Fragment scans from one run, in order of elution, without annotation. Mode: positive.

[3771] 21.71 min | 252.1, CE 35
- Large: 134.0 / 234.1
- Medium: 235.1
- Small: 87.9 / 116.0

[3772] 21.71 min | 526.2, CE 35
- Large: 494.2

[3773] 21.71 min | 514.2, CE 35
- Large: 482.2
- Medium: 496.3

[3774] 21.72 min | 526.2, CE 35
- Large: 494.2 / 495.2

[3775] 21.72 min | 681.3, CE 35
- Large: 319.2 / 337.1 / 645.2 / 663.1
- Medium: 259.2 / 301.2 / 524.2 / 631.2 / 644.6 / 649.3
- Small: 345.2

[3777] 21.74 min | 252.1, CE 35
- Large: 134.0 / 234.1
- Medium: 235.0
- Small: 88.0 / 116.1

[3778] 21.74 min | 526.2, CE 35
- Large: 494.2

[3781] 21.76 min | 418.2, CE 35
- Large: 382.7 / 396.3 / 400.6
- Medium: 221.1 / 255.1 / 256.2 / 380.3 / 381.8
- Small: 334.9 / 337.3 / 355.1 / 402.1

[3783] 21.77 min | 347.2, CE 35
- Large: 185.2
- Medium: 297.0 / 303.1 / 328.1 / 329.3
- Small: 186.2 / 267.3 / 275.3 / 304.3 / 323.5 / 324.5 / 330.3

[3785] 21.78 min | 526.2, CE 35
- Large: 494.2

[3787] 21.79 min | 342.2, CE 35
- Large: 163.1
- Medium: 324.6

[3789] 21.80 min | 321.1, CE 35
- Large: 182.0
- Medium: 302.6 / 303.2

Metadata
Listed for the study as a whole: Medicago truncatula, blank sample
MS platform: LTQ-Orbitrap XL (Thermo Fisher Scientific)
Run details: tissue: shoot; treatment: 34S-labeled; cultivar: Jemalong A17
Dataset: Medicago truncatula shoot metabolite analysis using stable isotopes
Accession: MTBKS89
